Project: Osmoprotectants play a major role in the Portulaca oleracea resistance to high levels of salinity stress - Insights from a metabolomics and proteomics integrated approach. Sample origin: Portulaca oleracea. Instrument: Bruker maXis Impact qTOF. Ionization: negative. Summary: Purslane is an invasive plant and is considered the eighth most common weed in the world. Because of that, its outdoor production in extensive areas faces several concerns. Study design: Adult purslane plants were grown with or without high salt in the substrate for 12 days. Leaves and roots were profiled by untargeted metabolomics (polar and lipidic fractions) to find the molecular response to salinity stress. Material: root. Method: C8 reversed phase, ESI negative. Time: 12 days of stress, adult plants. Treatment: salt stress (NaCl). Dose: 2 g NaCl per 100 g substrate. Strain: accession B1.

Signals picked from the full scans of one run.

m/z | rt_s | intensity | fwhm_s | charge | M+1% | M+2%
792.9 | 4 | 1.7e4 | 2 | - | - | -
962.8 | 4 | 3.0e3 | 1 | - | - | -
758.9 | 5 | 2.6e3 | 3 | - | - | -
325.2 | 5 | 8.3e2 | 2 | - | - | -
759.4 | 5 | 9.1e2 | 3 | - | - | -
265.1 | 5 | 7.8e2 | 1 | - | - | -
249.0 | 5 | 9.0e4 | 4 | 1 | 3 | 1
113.0 | 5 | 8.3e4 | 5 | 1 | 2 | -
726.9 | 5 | 8.8e2 | 3 | - | - | -
316.9 | 6 | 9.5e4 | 4 | 1 | 3 | 2
384.9 | 6 | 6.8e4 | 4 | 1 | 5 | -
452.9 | 6 | 5.5e4 | 4 | 1 | 5 | 2
520.9 | 6 | 4.3e4 | 4 | 1 | 6 | 2
181.0 | 6 | 2.1e4 | 3 | 1 | 3 | -
860.8 | 6 | 1.7e4 | 3 | - | - | -
207.0 | 6 | 2.8e3 | 3 | - | - | -
997.3 | 6 | 1.2e3 | 3 | - | - | -
588.9 | 6 | 4.4e4 | 4 | 1 | 5 | 3
656.9 | 6 | 2.4e4 | 4 | 1 | 8 | -
724.9 | 6 | 2.1e4 | 3 | - | - | -
792.9 | 6 | 2.1e4 | 2 | 1 | 9 | 4
928.8 | 6 | 9.9e3 | 4 | 1 | 16 | -
996.8 | 6 | 7.5e3 | 4 | 1 | 17 | -
826.9 | 6 | 6.0e3 | 2 | 1 | 20 | -
894.8 | 6 | 5.4e3 | 4 | 1 | 17 | -
962.8 | 6 | 4.0e3 | 2 | 1 | 20 | -
861.3 | 6 | 1.9e3 | 3 | - | - | -
827.4 | 6 | 1.7e3 | 3 | - | - | -
963.3 | 6 | 1.7e3 | 3 | - | - | -
929.3 | 6 | 1.7e3 | 3 | - | - | -
895.3 | 6 | 1.9e3 | 4 | - | - | -
793.4 | 6 | 1.3e3 | 3 | - | - | -
235.9 | 10 | 6.3e2 | 3 | - | - | -
113.0 | 19 | 7.5e2 | 4 | - | - | -
97.0 | 36 | 9.0e2 | 34 | - | - | -
235.9 | 43 | 1.8e3 | 1 | - | - | -
615.9 | 44 | 1.7e3 | 3 | - | - | -
277.0 | 44 | 1.2e3 | 3 | - | - | -
386.9 | 45 | 1.1e4 | 4 | 1 | 42 | -
115.0 | 45 | 6.6e3 | 4 | - | - | -
502.9 | 45 | 6.4e3 | 3 | 1 | 39 | 26
388.9 | 45 | 4.3e3 | 4 | 1 | 34 | 16
616.9 | 45 | 2.2e3 | 3 | 1 | 55 | -
614.9 | 45 | 2.2e3 | 3 | - | - | -
531.9 | 45 | 6.6e2 | 2 | - | - | -
844.9 | 45 | 6.3e2 | 1 | - | - | -
273.0 | 45 | 4.9e4 | 3 | 1 | 21 | 24
500.9 | 45 | 1.0e4 | 3 | 1 | 50 | -
117.0 | 45 | 1.4e3 | 4 | - | - | -
730.9 | 45 | 8.2e2 | 2 | - | - | -
417.9 | 45 | 7.6e2 | 2 | - | - | -
728.9 | 45 | 5.8e2 | 2 | - | - | -
159.0 | 45 | 1.2e4 | 3 | 1 | 13 | 14
131.0 | 46 | 2.9e3 | 4 | - | - | -
303.9 | 46 | 1.4e3 | 4 | - | - | -
116.0 | 46 | 1.1e3 | 4 | - | - | -
304.9 | 46 | 7.6e2 | 4 | - | - | -
235.9 | 47 | 1.1e3 | 1 | - | - | -
295.0 | 48 | 3.0e3 | 1 | - | - | -
227.0 | 48 | 3.0e3 | 2 | - | - | -
362.9 | 48 | 3.2e3 | 1 | - | - | -
876.8 | 49 | 7.2e2 | 2 | - | - | -
604.9 | 50 | 4.6e3 | 3 | - | - | -
588.9 | 50 | 2.7e3 | 3 | - | - | -
740.8 | 50 | 1.3e3 | 3 | - | - | -
724.9 | 50 | 7.4e2 | 2 | - | - | -
452.9 | 50 | 7.9e3 | 4 | - | - | -
400.9 | 50 | 6.5e3 | 4 | - | - | -
520.9 | 50 | 5.0e3 | 3 | - | - | -
688.8 | 50 | 2.2e3 | 3 | - | - | -
808.8 | 50 | 1.2e3 | 3 | - | - | -
656.9 | 50 | 1.1e3 | 3 | - | - | -
976.8 | 50 | 8.1e2 | 2 | - | - | -
960.8 | 50 | 7.8e2 | 2 | - | - | -
249.0 | 50 | 3.0e4 | 3 | 1 | 4 | -
316.9 | 50 | 2.5e4 | 3 | 1 | 5 | -
384.9 | 50 | 1.3e4 | 4 | 1 | 7 | -
181.0 | 50 | 7.8e3 | 4 | - | - | -
468.9 | 50 | 7.2e3 | 3 | 1 | 10 | 10
620.8 | 50 | 3.1e3 | 3 | - | - | -
416.9 | 50 | 2.5e3 | 3 | - | - | -
756.8 | 50 | 1.9e3 | 3 | - | - | -
824.8 | 50 | 1.4e3 | 3 | - | - | -
636.8 | 50 | 1.4e3 | 3 | - | - | -
568.8 | 50 | 1.2e3 | 3 | - | - | -
840.8 | 50 | 1.2e3 | 3 | - | - | -
892.8 | 50 | 1.0e3 | 3 | - | - | -
334.9 | 50 | 7.8e2 | 3 | - | - | -
113.0 | 51 | 3.3e4 | 4 | - | - | -
332.9 | 51 | 7.8e3 | 4 | - | - | -
536.9 | 51 | 6.4e3 | 3 | - | - | -
672.9 | 51 | 2.0e3 | 4 | - | - | -
704.8 | 51 | 1.2e3 | 3 | - | - | -
908.8 | 51 | 1.1e3 | 2 | - | - | -
500.8 | 51 | 6.4e2 | 2 | - | - | -
264.9 | 51 | 4.3e3 | 4 | - | - | -
552.9 | 51 | 3.0e3 | 3 | - | - | -
484.9 | 51 | 2.8e3 | 3 | - | - | -
348.9 | 51 | 1.5e3 | 3 | - | - | -
772.8 | 51 | 1.3e3 | 3 | - | - | -
129.0 | 51 | 9.2e2 | 3 | - | - | -
196.9 | 51 | 8.6e2 | 2 | - | - | -
207.0 | 51 | 1.2e3 | 5 | - | - | -
114.0 | 52 | 7.6e2 | 3 | - | - | -
172.0 | 54 | 1.1e3 | 2 | - | - | -
225.1 | 54 | 1.7e3 | 2 | - | - | -
104.0 | 55 | 3.0e3 | 2 | - | - | -
131.0 | 55 | 1.4e3 | 2 | - | - | -
179.1 | 55 | 1.1e3 | 1 | - | - | -
145.1 | 55 | 6.3e3 | 4 | - | - | -
132.0 | 55 | 5.8e3 | 2 | - | - | -
202.9 | 55 | 8.4e2 | 2 | - | - | -
214.0 | 55 | 7.0e2 | 1 | - | - | -
216.9 | 56 | 9.3e2 | 3 | - | - | -
333.1 | 56 | 7.8e3 | 3 | 1 | 13 | -
259.0 | 56 | 1.7e3 | 4 | - | - | -
314.9 | 56 | 8.2e2 | 2 | - | - | -
79.0 | 56 | 1.5e4 | 3 | - | - | -
194.9 | 56 | 3.3e3 | 6 | - | - | -
176.9 | 56 | 1.4e3 | 2 | - | - | -
292.9 | 57 | 1.7e3 | 2 | - | - | -
243.0 | 57 | 8.5e2 | 2 | - | - | -
127.1 | 57 | 1.4e3 | 4 | - | - | -
195.1 | 58 | 1.7e3 | 5 | - | - | -
354.1 | 58 | 1.5e3 | 3 | - | - | -
242.1 | 58 | 3.3e3 | 3 | - | - | -
146.0 | 58 | 1.8e3 | 2 | - | - | -
187.0 | 59 | 4.2e3 | 4 | - | - | -
346.1 | 59 | 1.6e3 | 2 | - | - | -
99.0 | 59 | 1.3e3 | 5 | - | - | -
97.0 | 60 | 3.4e4 | 6 | - | - | -
307.0 | 60 | 9.4e2 | 3 | - | - | -
89.0 | 60 | 4.6e4 | 4 | 1 | 2 | -
187.9 | 60 | 1.7e3 | 3 | - | - | -
103.9 | 60 | 7.8e2 | 4 | - | - | -
231.9 | 61 | 2.4e3 | 4 | - | - | -
277.0 | 61 | 1.3e3 | 3 | - | - | -
87.9 | 61 | 3.9e3 | 4 | - | - | -
209.0 | 61 | 2.6e3 | 3 | - | - | -
371.1 | 61 | 1.5e3 | 4 | - | - | -
237.1 | 62 | 9.8e2 | 4 | - | - | -
245.0 | 62 | 1.3e3 | 3 | - | - | -
223.0 | 63 | 1.2e3 | 4 | - | - | -
157.0 | 65 | 8.5e2 | 3 | - | - | -
341.1 | 66 | 8.4e2 | 3 | - | - | -
387.1 | 66 | 1.8e3 | 3 | - | - | -
431.1 | 66 | 7.6e2 | 1 | - | - | -
114.1 | 68 | 2.2e3 | 3 | - | - | -
185.0 | 68 | 8.6e2 | 2 | - | - | -
267.1 | 70 | 5.9e3 | 2 | 1 | 13 | -
565.0 | 70 | 1.2e3 | 3 | - | - | -
179.1 | 71 | 1.1e4 | 3 | 1 | 8 | -
439.1 | 71 | 4.0e3 | 6 | - | - | -
521.2 | 71 | 3.5e3 | 2 | - | - | -
431.1 | 72 | 1.7e4 | 5 | 1 | 14 | -
729.2 | 72 | 8.5e3 | 2 | 1 | 20 | -
781.2 | 72 | 8.2e2 | 4 | - | - | -
341.1 | 72 | 2.9e5 | 3 | 1 | 9 | 2
387.1 | 72 | 1.0e5 | 3 | 1 | 9 | 2
683.2 | 72 | 9.3e4 | 2 | 1 | 21 | 5
719.2 | 72 | 1.2e3 | 5 | - | - | -
732.2 | 72 | 8.7e2 | 2 | - | - | -
773.2 | 73 | 9.7e2 | 3 | - | - | -
377.1 | 74 | 3.3e3 | 13 | - | - | -
113.0 | 74 | 5.6e2 | 4 | - | - | -
455.1 | 74 | 7.8e2 | 3 | - | - | -
455.1 | 77 | 7.5e2 | 6 | - | - | -
719.2 | 79 | 8.5e2 | 5 | - | - | -
685.2 | 80 | 9.4e2 | 4 | - | - | -
113.0 | 80 | 6.5e2 | 6 | - | - | -
379.1 | 82 | 1.0e3 | 13 | - | - | -
133.0 | 86 | 6.3e3 | 6 | - | - | -
115.0 | 88 | 2.4e3 | 6 | - | - | -
173.0 | 90 | 6.6e2 | 2 | - | - | -
191.0 | 90 | 2.1e3 | 5 | - | - | -
89.0 | 93 | 7.4e2 | 6 | - | - | -
281.1 | 95 | 8.2e2 | 5 | - | - | -
89.0 | 109 | 7.2e2 | 6 | - | - | -
383.0 | 152 | 7.9e2 | 6 | - | - | -
131.0 | 153 | 6.6e2 | 3 | - | - | -
436.0 | 153 | 1.7e3 | 6 | - | - | -
191.0 | 153 | 4.2e4 | 7 | 1 | 8 | 2
111.0 | 153 | 1.3e4 | 6 | 1 | 7 | -
129.0 | 153 | 1.7e3 | 7 | - | - | -
87.0 | 154 | 2.6e3 | 6 | - | - | -
85.0 | 154 | 2.1e3 | 7 | - | - | -
173.0 | 154 | 1.8e3 | 6 | - | - | -
405.0 | 154 | 3.0e3 | 7 | - | - | -
421.0 | 155 | 5.6e2 | 2 | - | - | -
97.0 | 162 | 7.8e2 | 5 | - | - | -
225.0 | 164 | 8.5e2 | 3 | - | - | -
203.0 | 165 | 1.0e4 | 6 | 1 | 9 | -
128.0 | 166 | 9.6e2 | 7 | - | - | -
97.0 | 180 | 6.1e2 | 2 | - | - | -
97.0 | 210 | 6.0e2 | 20 | - | - | -
166.1 | 216 | 8.9e2 | 9 | - | - | -
97.0 | 230 | 6.2e2 | 12 | - | - | -
180.1 | 238 | 9.4e2 | 9 | - | - | -
97.0 | 244 | 5.6e2 | 19 | - | - | -
97.0 | 270 | 5.5e2 | 11 | - | - | -
